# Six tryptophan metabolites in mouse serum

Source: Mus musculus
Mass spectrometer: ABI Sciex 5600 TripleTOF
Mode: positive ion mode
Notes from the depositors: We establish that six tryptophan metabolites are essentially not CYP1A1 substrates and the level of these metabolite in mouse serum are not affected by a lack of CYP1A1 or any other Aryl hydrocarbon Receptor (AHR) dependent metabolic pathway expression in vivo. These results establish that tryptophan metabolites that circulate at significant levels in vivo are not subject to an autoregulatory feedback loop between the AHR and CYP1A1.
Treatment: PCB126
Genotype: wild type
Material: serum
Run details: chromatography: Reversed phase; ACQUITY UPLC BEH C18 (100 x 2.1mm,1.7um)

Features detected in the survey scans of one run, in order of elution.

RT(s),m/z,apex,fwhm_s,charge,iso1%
399,183.063,1.5e2,71,-,-
399,613.162,1.3e2,14,-,-
399,473.274,1.3e2,31,-,-
399,115.075,1.1e2,29,-,-
399,108.080,9.4e1,26,-,-
399,161.096,9.1e1,14,-,-
402,721.425,4.2e2,36,-,-
402,139.074,3.3e2,14,-,-
402,533.321,3.3e2,29,-,-
404,188.071,6.5e2,7,-,-
406,55.007,2.9e2,71,-,-
409,239.089,5.3e2,21,-,-
409,303.178,3.5e2,29,-,-
409,305.156,3.1e2,14,-,-
409,302.165,2.0e2,52,-,-
409,706.406,1.9e2,26,-,-
409,167.106,1.9e2,57,-,-
409,108.960,1.2e2,21,-,-
409,84.994,8.8e1,26,-,-
411,199.094,2.1e3,10,-,-
411,257.071,1.6e3,12,-,-
411,273.042,1.5e3,7,-,-
411,272.035,1.0e3,12,-,-
411,511.349,4.5e2,12,-,-
411,251.186,3.2e2,19,-,-
411,484.349,3.0e2,29,-,-
411,257.247,2.6e2,31,-,-
411,531.805,2.6e2,17,-,-
411,116.070,2.0e2,83,-,-
411,142.963,1.9e2,81,-,-
411,393.298,1.8e2,67,-,-
414,315.179,9.7e2,207,-,-
414,309.228,7.9e2,10,-,-
414,230.079,5.7e2,12,-,-
414,186.956,4.9e2,55,-,-
414,225.109,4.4e2,17,-,-
414,82.996,4.2e2,228,-,-
414,810.380,3.8e2,10,-,-
414,569.391,3.8e2,19,-,-
414,114.971,3.6e2,19,-,-
414,131.969,3.3e2,7,-,-
414,441.169,3.1e2,33,-,-
414,315.144,3.0e2,12,-,-
414,454.305,2.8e2,31,-,-
414,126.965,2.4e2,43,-,-
414,69.010,2.2e2,14,-,-
414,184.986,2.0e2,21,-,-
414,133.928,2.0e2,86,-,-
414,437.237,1.7e2,21,-,-
414,184.059,1.7e2,45,-,-
414,130.159,1.6e2,62,-,-
414,237.110,1.5e2,40,-,-
414,641.449,1.2e2,24,-,-
416,181.085,3.0e2,17,-,-
416,229.105,2.5e2,26,-,-
416,125.986,2.3e2,202,-,-
416,583.408,2.0e2,83,-,-
416,153.053,2.0e2,19,-,-
416,344.176,1.8e2,43,-,-
416,358.197,1.4e2,21,-,-
416,565.355,1.4e2,17,-,-
418,257.137,1.0e3,74,-,-
418,483.278,3.4e2,19,-,-
418,832.493,3.2e2,21,-,-
418,153.091,3.2e2,14,-,-
418,719.412,2.3e2,14,2,97
418,943.565,2.2e2,14,-,-
418,115.963,1.9e2,64,-,-
418,361.147,1.9e2,21,-,-
418,563.377,1.8e2,19,-,-
418,241.884,1.8e2,31,-,-
418,190.933,1.8e2,88,-,-
418,338.223,1.8e2,33,-,-
418,336.130,1.7e2,26,-,-
418,82.013,1.4e2,10,-,-
421,223.094,1.3e3,10,-,-
421,155.106,8.4e2,10,-,-
421,447.295,6.9e2,45,-,-
421,109.101,6.3e2,17,-,-
421,587.339,6.0e2,12,2,39
421,421.242,5.5e2,12,-,-
421,643.880,5.2e2,12,-,-
421,183.101,4.5e2,17,-,-
421,137.096,4.1e2,12,-,-
421,227.126,3.7e2,10,-,-
421,241.143,3.6e2,10,-,-
421,155.070,3.2e2,12,-,-
421,173.080,3.2e2,12,-,-
421,627.430,3.1e2,17,-,-
421,817.479,2.9e2,10,-,-
421,387.199,2.8e2,31,-,-
421,416.289,2.7e2,7,-,-
421,279.095,2.4e2,12,-,-
421,410.278,2.3e2,24,-,-
421,239.125,2.2e2,12,-,-
421,313.906,1.9e2,29,-,-
421,437.276,1.6e2,24,-,-
421,53.844,1.4e2,55,-,-
421,59.049,1.4e2,81,-,-
421,201.074,1.4e2,26,-,-
421,145.955,1.2e2,31,-,-
423,209.078,6.4e2,10,-,-
423,151.074,4.0e2,10,-,-
423,123.080,2.0e2,21,-,-
425,269.095,1.7e2,21,-,-
428,642.874,3.2e2,19,2,111
430,158.961,2.2e3,242,-,-
430,394.198,3.8e2,12,-,-
430,541.396,3.1e2,33,-,-
430,591.374,2.4e2,24,-,-
430,545.331,1.9e2,12,-,-
430,713.409,1.7e2,19,-,-
430,316.183,1.6e2,64,-,-
430,141.091,1.3e2,33,-,-
430,249.183,1.2e2,14,-,-
430,69.012,1.1e2,21,-,-
430,154.966,1.0e2,26,-,-
430,79.021,9.5e1,31,-,-
430,349.183,8.9e1,12,-,-
430,139.112,7.2e1,17,-,-
433,436.161,2.0e3,10,-,-
433,243.102,1.0e3,10,-,-
433,439.172,8.8e2,12,-,-
433,267.121,7.8e2,10,-,-
433,698.409,5.4e2,10,2,103
433,753.941,4.2e2,24,-,-
433,468.318,3.3e2,24,-,-
433,279.181,2.8e2,17,-,-
433,269.101,2.7e2,17,-,-
433,332.212,2.6e2,29,-,-
433,618.716,2.6e2,10,-,-
433,330.199,2.5e2,21,-,-
433,163.077,2.3e2,21,-,-
433,149.023,2.3e2,43,-,-
433,81.937,2.2e2,152,-,-
433,341.094,2.1e2,17,-,-
433,205.085,2.1e2,17,-,-
433,357.153,1.9e2,19,-,-
433,195.913,1.9e2,50,-,-
433,131.967,1.6e2,24,-,-
433,581.690,1.4e2,10,-,-
433,310.230,1.4e2,14,-,-
433,303.884,1.3e2,14,-,-
433,95.086,1.3e2,12,-,-
433,352.237,1.0e2,14,-,-
433,393.210,1.0e2,14,-,-
433,158.154,9.7e1,24,-,-
433,599.437,9.4e1,21,-,-
435,383.115,2.0e3,7,-,-
435,419.135,1.0e3,7,-,-
435,513.074,8.8e2,10,-,-
435,275.165,1.7e2,29,-,-
435,119.086,1.3e2,24,-,-
435,880.013,1.3e2,21,-,-
435,327.144,1.1e2,14,-,-
435,299.112,1.0e2,14,-,-
437,234.993,5.5e2,10,-,-
437,177.089,2.3e2,12,-,-
440,235.095,3.7e2,21,-,-
440,465.270,3.2e2,12,-,-
440,754.444,3.1e2,19,-,-
440,275.127,1.5e2,12,-,-
442,649.883,3.6e2,14,2,100
442,56.011,1.7e2,90,-,-
442,193.123,1.2e2,21,-,-
442,372.103,1.2e2,26,-,-
444,122.964,7.3e2,214,-,-
444,865.010,6.4e2,10,1,54
444,594.348,6.4e2,12,-,-
444,413.267,4.2e2,33,-,-
444,391.233,4.2e2,19,-,-
444,705.414,4.0e2,31,2,94
444,68.993,3.5e2,107,-,-
444,809.978,3.2e2,14,-,-
444,71.929,2.8e2,86,-,-
444,115.075,1.9e2,29,-,-
444,291.122,1.8e2,14,-,-
444,258.140,1.4e2,10,-,-
447,130.065,4.9e2,7,-,-
452,227.060,1.9e3,12,-,-
452,255.058,9.6e2,12,-,-
452,140.068,6.0e2,19,-,-
452,252.109,5.9e2,14,-,-
452,139.006,5.6e2,10,-,-
452,920.548,3.1e2,17,-,-
452,295.153,2.5e2,21,-,-
454,553.185,2.2e3,7,-,-
454,527.203,2.0e3,7,-,-
454,288.055,1.5e3,12,1,28
454,243.032,1.1e3,14,-,-
454,769.451,7.6e2,21,-,-
454,976.585,6.9e2,12,-,-
454,164.055,6.0e2,10,-,-
454,760.949,5.7e2,14,2,107
454,198.034,5.4e2,12,-,-
454,327.139,5.0e2,21,-,-
454,495.316,3.7e2,12,-,-
454,796.451,3.1e2,12,-,-
454,156.966,2.8e2,88,-,-
454,285.279,1.4e2,52,-,-
456,287.059,1.5e3,14,-,-
456,601.267,1.2e3,10,-,-
456,157.085,1.1e3,12,-,-
456,602.270,8.4e2,12,-,-
456,465.203,8.3e2,14,-,-
456,927.554,6.5e2,26,-,-
456,824.480,3.0e2,24,-,-
456,863.169,2.4e2,14,-,-
456,360.208,2.3e2,24,-,-
456,706.420,1.7e2,29,-,-
459,271.154,1.9e3,12,1,19
459,475.151,1.2e3,14,-,-
459,477.147,8.5e2,12,-,-
459,189.088,7.3e2,10,-,-
459,151.076,5.8e2,12,-,-
459,155.105,5.6e2,14,-,-
459,109.101,5.5e2,12,-,-
459,872.021,5.0e2,21,2,101
459,928.546,4.9e2,24,-,-
459,816.478,4.9e2,21,2,95
459,253.143,3.9e2,17,-,-
459,167.106,3.9e2,21,-,-
459,977.090,3.0e2,19,-,-
459,374.223,2.5e2,21,-,-
461,237.110,1.6e3,7,-,-
461,197.116,1.0e3,10,-,-
461,932.219,2.6e2,17,-,-
463,269.136,1.9e3,10,-,-
463,185.115,1.8e3,7,-,-
463,211.133,1.7e3,14,-,-
463,277.104,1.6e3,14,1,14
463,271.086,1.1e3,12,-,-
463,293.138,8.2e2,24,-,-
463,101.059,5.9e2,21,-,-
463,278.197,5.2e2,12,-,-
463,761.445,2.4e2,19,-,-
463,301.074,2.3e2,10,-,-
466,983.085,3.4e2,26,2,128
466,172.977,1.6e2,12,-,-
468,737.101,4.7e2,12,-,-
468,517.300,3.5e2,36,-,-
468,917.874,3.3e2,12,-,-
468,337.223,3.0e2,69,-,-
468,432.270,2.8e2,14,-,-
468,483.355,2.7e2,10,-,-
468,133.928,1.9e2,62,-,-
468,396.265,1.8e2,14,-,-
471,435.257,3.3e2,14,-,-
475,955.238,3.2e2,12,-,-
475,992.599,3.2e2,29,-,-
475,420.005,3.0e2,12,-,-
475,360.209,1.6e2,24,-,-
475,305.157,1.3e2,14,-,-
478,367.023,1.8e3,12,1,22
478,323.059,1.7e3,14,1,21
478,195.099,1.7e3,10,-,-
478,361.006,1.4e3,12,-,-
478,792.983,9.9e2,10,-,-
478,386.056,6.4e2,12,-,-
478,376.978,5.5e2,12,-,-
478,402.033,5.2e2,10,-,-
478,345.039,5.2e2,12,-,-
478,843.499,3.5e2,21,-,-
478,159.964,3.2e2,52,-,-
478,964.575,3.0e2,36,-,-
478,918.554,2.5e2,21,-,-
478,885.537,2.4e2,26,-,-
478,313.905,2.3e2,14,-,-
478,848.840,2.2e2,19,-,-
480,245.115,9.8e2,12,-,-
480,923.558,5.4e2,10,-,-
480,505.336,4.9e2,21,-,-
480,243.101,4.7e2,14,-,-
480,223.132,4.4e2,24,-,-
480,983.581,3.6e2,24,-,-
480,885.188,3.1e2,17,-,-
480,368.272,2.9e2,29,-,-
480,84.959,2.8e2,64,-,-
480,427.083,2.6e2,10,-,-
480,861.010,2.1e2,14,-,-
480,142.964,1.9e2,62,-,-
480,61.007,1.7e2,59,-,-
482,163.075,1.1e3,14,-,-
482,838.524,3.3e2,14,-,-
485,475.290,8.6e2,10,-,-
485,255.063,3.3e2,10,-,-
485,959.568,2.5e2,14,-,-
485,239.126,1.7e2,57,-,-
485,393.295,1.4e2,24,-,-
487,239.089,1.4e2,26,-,-
490,139.111,1.1e3,12,-,-
490,161.096,1.0e3,7,-,-
490,197.115,6.1e2,10,-,-
490,126.961,3.4e2,45,-,-
490,236.941,3.3e2,12,-,-
490,207.100,3.1e2,12,-,-
490,102.090,3.1e2,31,-,-
490,972.580,3.0e2,14,-,-
490,392.289,3.0e2,71,-,-
490,920.296,2.9e2,24,-,-
490,184.986,2.8e2,19,-,-
490,208.944,2.8e2,124,-,-
490,922.554,2.6e2,17,-,-
490,836.743,2.5e2,14,-,-
490,241.884,2.2e2,40,-,-
490,842.276,2.1e2,14,-,-
490,137.096,2.0e2,17,-,-
490,994.608,1.9e2,24,-,-
490,338.218,1.9e2,21,-,-
490,345.189,1.8e2,21,-,-
490,184.059,1.6e2,19,-,-
490,258.887,1.6e2,24,-,-
490,257.249,1.6e2,40,-,-
492,996.592,2.0e2,21,-,-
492,974.596,2.0e2,10,-,-
494,512.346,1.4e2,14,-,-
494,605.387,1.2e2,33,-,-
497,223.095,4.7e2,12,-,-
497,165.091,3.3e2,24,-,-
497,523.312,2.4e2,17,-,-
499,236.168,9.0e2,10,-,-
499,405.246,2.8e2,14,-,-
499,484.352,2.2e2,14,-,-
499,313.906,1.9e2,17,-,-
499,249.185,1.5e2,12,-,-
499,195.912,1.5e2,26,-,-
499,352.235,1.3e2,21,-,-
501,195.099,1.2e3,10,-,-
501,267.121,9.3e2,14,-,-
501,269.100,6.8e2,7,-,-
501,233.078,6.2e2,10,-,-
501,227.128,4.9e2,12,-,-
501,245.139,4.4e2,7,-,-
501,117.934,4.4e2,444,-,-
501,975.574,3.3e2,24,-,-
501,943.982,2.9e2,29,-,-
501,982.604,2.6e2,19,-,-
501,145.929,2.6e2,43,-,-
501,385.221,2.6e2,12,-,-
501,940.573,2.5e2,24,-,-
501,109.101,2.3e2,14,-,-
501,211.133,1.9e2,14,-,-
501,115.963,1.8e2,62,-,-
501,173.079,1.7e2,38,-,-
501,953.597,1.6e2,17,-,-
501,85.941,1.4e2,26,-,-
504,237.110,1.1e3,12,-,-
504,197.117,8.1e2,7,-,-
504,151.075,2.4e2,21,-,-
504,241.141,2.2e2,17,-,-
504,233.115,9.6e1,24,-,-
506,283.152,1.0e3,7,-,-
506,202.217,8.3e2,7,-,-
506,194.118,1.3e2,29,-,-
509,962.580,1.7e2,14,-,-
511,316.182,1.9e2,17,-,-
511,279.159,1.5e2,31,-,-
511,372.100,1.3e2,21,-,-
513,249.111,6.4e2,7,-,-
513,413.267,5.0e2,26,-,-
513,325.160,4.9e2,21,-,-
513,89.939,4.1e2,116,-,-
513,82.996,3.9e2,181,-,-
513,281.136,3.5e2,21,-,-
513,547.347,3.4e2,45,-,-
513,287.148,3.3e2,12,-,-
513,172.976,3.1e2,10,-,-
513,468.325,3.1e2,36,-,-
513,341.158,2.9e2,38,-,-
513,100.956,2.3e2,10,-,-
513,563.378,2.2e2,17,-,-
513,390.254,1.9e2,12,-,-
513,130.159,1.4e2,29,-,-
513,285.279,1.4e2,38,-,-
513,393.300,1.3e2,14,-,-
513,138.975,1.3e2,33,-,-
513,77.999,1.2e2,26,-,-
513,90.506,1.2e2,14,-,-
513,137.964,1.0e2,24,-,-
516,315.140,2.6e2,19,-,-
516,209.117,2.5e2,12,-,-
516,191.107,2.0e2,10,-,-
516,303.886,1.6e2,19,-,-
516,561.336,1.5e2,19,-,-
516,215.090,1.2e2,29,-,-
516,171.992,1.1e2,14,-,-
516,235.130,1.0e2,14,-,-
518,157.122,1.3e3,7,-,-
518,197.115,1.0e3,10,-,-
518,269.073,2.6e2,12,-,-
523,56.011,2.1e2,159,-,-
525,342.097,1.6e3,7,-,-
525,264.181,1.0e3,14,-,-
525,211.133,7.3e2,12,-,-
525,327.178,6.0e2,14,-,-
525,283.117,5.3e2,14,-,-
525,115.076,4.5e2,12,-,-
525,337.052,3.8e2,14,-,-
525,116.071,2.1e2,124,-,-
525,261.132,1.5e2,48,-,-
